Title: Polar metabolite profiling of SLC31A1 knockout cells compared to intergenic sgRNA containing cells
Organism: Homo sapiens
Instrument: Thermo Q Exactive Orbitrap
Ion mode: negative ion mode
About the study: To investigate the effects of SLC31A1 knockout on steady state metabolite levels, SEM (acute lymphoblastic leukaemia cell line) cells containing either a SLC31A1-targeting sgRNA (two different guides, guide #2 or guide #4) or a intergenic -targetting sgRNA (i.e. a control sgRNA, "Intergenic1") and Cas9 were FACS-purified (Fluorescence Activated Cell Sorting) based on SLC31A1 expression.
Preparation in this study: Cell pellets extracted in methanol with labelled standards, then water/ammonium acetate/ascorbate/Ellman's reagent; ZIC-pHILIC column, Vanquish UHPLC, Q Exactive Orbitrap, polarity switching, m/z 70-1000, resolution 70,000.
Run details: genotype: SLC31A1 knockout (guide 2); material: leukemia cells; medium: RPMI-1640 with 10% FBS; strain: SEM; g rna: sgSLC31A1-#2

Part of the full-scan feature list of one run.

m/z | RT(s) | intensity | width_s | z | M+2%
304.996 | 699 | 2.0e5 | 12 | - | -
744.086 | 699 | 2.0e5 | 9 | - | -
358.938 | 699 | 1.7e5 | 6 | - | -
206.030 | 699 | 1.6e5 | 18 | - | -
93.034 | 699 | 1.4e5 | 25 | - | -
299.953 | 699 | 1.4e5 | 13 | - | -
364.021 | 699 | 1.4e5 | 9 | - | -
140.983 | 699 | 9.9e4 | 7 | - | -
72.993 | 700 | 5.1e5 | 8 | - | -
263.021 | 700 | 2.0e5 | 9 | - | -
277.001 | 700 | 1.9e5 | 6 | - | -
378.927 | 700 | 1.1e5 | 14 | - | -
300.950 | 701 | 5.5e5 | 14 | - | -
280.961 | 701 | 1.2e5 | 6 | - | -
337.022 | 701 | 1.1e5 | 5 | - | -
160.972 | 701 | 9.5e4 | 9 | - | -
334.046 | 702 | 4.6e5 | 16 | - | -
201.040 | 703 | 9.3e5 | 13 | - | -
108.004 | 703 | 5.3e5 | 13 | - | -
261.966 | 703 | 2.0e5 | 15 | - | -
109.029 | 703 | 1.3e5 | 13 | - | -
183.030 | 705 | 8.6e5 | 12 | 1 | -
291.036 | 705 | 8.1e5 | 15 | - | -
111.045 | 705 | 3.4e5 | 13 | - | -
641.005 | 705 | 1.7e5 | 11 | - | -
230.030 | 705 | 1.5e5 | 11 | - | -
156.030 | 705 | 1.2e5 | 29 | - | -
298.913 | 705 | 1.1e5 | 19 | - | -
139.040 | 706 | 6.9e5 | 13 | - | -
394.938 | 706 | 1.4e5 | 15 | - | -
235.046 | 706 | 1.2e5 | 23 | - | -
245.020 | 706 | 1.2e5 | 8 | - | -
126.020 | 706 | 9.7e4 | 41 | - | -
349.004 | 706 | 9.7e4 | 16 | - | -
197.978 | 707 | 8.9e5 | 42 | - | -
172.958 | 707 | 5.5e5 | 23 | - | -
140.983 | 707 | 4.1e5 | 5 | - | -
153.990 | 707 | 4.0e5 | 30 | - | -
145.014 | 707 | 3.0e5 | 12 | - | -
227.020 | 707 | 2.9e5 | 14 | - | -
265.056 | 707 | 2.5e5 | 7 | - | -
153.947 | 707 | 2.0e5 | 48 | - | -
451.072 | 707 | 1.9e5 | 9 | - | -
377.073 | 707 | 1.2e5 | 34 | - | -
157.051 | 707 | 1.2e5 | 14 | - | -
202.044 | 707 | 9.8e4 | 8 | - | -
200.994 | 707 | 9.8e4 | 42 | - | -
197.911 | 708 | 3.9e5 | 7 | - | -
219.968 | 708 | 2.7e5 | 25 | - | -
303.036 | 708 | 2.4e5 | 15 | - | -
258.921 | 708 | 2.3e5 | 28 | - | -
317.052 | 708 | 1.7e5 | 41 | - | -
189.004 | 708 | 1.6e5 | 18 | - | -
209.022 | 708 | 1.5e5 | 7 | - | -
292.039 | 708 | 1.3e5 | 11 | - | -
336.899 | 708 | 1.1e5 | 25 | - | -
242.031 | 708 | 1.1e5 | 8 | - | -
406.903 | 708 | 1.0e5 | 8 | - | -
354.047 | 708 | 9.9e4 | 30 | - | -
328.926 | 708 | 9.6e4 | 26 | - | -
221.030 | 709 | 7.1e5 | 11 | - | -
194.906 | 709 | 4.5e5 | 13 | - | -
198.061 | 709 | 4.5e5 | 15 | - | -
309.046 | 709 | 3.6e5 | 33 | - | -
321.047 | 709 | 2.6e5 | 19 | - | -
154.047 | 709 | 2.2e5 | 22 | - | -
213.040 | 709 | 1.3e5 | 18 | - | -
272.883 | 709 | 1.1e5 | 11 | - | -
289.020 | 709 | 9.3e4 | 33 | - | -
269.030 | 709 | 9.3e4 | 21 | - | -
305.051 | 710 | 1.3e6 | 12 | 1 | -
108.004 | 710 | 6.4e5 | 8 | - | -
343.031 | 710 | 2.8e5 | 12 | - | -
170.010 | 710 | 2.8e5 | 8 | - | -
168.984 | 710 | 2.6e5 | 11 | - | -
116.928 | 710 | 2.6e5 | 32 | - | -
125.007 | 710 | 2.4e5 | 49 | - | -
335.062 | 710 | 2.2e5 | 33 | - | -
447.078 | 710 | 1.7e5 | 12 | - | -
389.053 | 710 | 1.6e5 | 16 | - | -
345.046 | 710 | 1.6e5 | 13 | - | -
167.035 | 710 | 1.2e5 | 41 | - | -
327.036 | 710 | 1.2e5 | 11 | - | -
195.906 | 710 | 1.2e5 | 20 | - | -
429.067 | 710 | 1.0e5 | 13 | - | -
385.041 | 710 | 1.0e5 | 6 | - | -
365.073 | 710 | 9.9e4 | 25 | - | -
197.009 | 710 | 9.6e4 | 16 | - | -
151.994 | 712 | 6.4e5 | 81 | 1 | -
297.912 | 712 | 3.6e5 | 36 | - | -
197.999 | 712 | 3.2e5 | 26 | - | -
252.983 | 712 | 2.1e5 | 18 | - | -
197.968 | 712 | 1.6e5 | 19 | - | -
394.986 | 712 | 1.5e5 | 8 | - | -
330.960 | 712 | 1.5e5 | 19 | - | -
154.005 | 712 | 1.4e5 | 14 | - | -
405.067 | 712 | 1.2e5 | 14 | - | -
399.057 | 712 | 9.4e4 | 12 | - | -
140.983 | 713 | 8.7e5 | 11 | - | -
197.913 | 713 | 4.3e5 | 22 | - | -
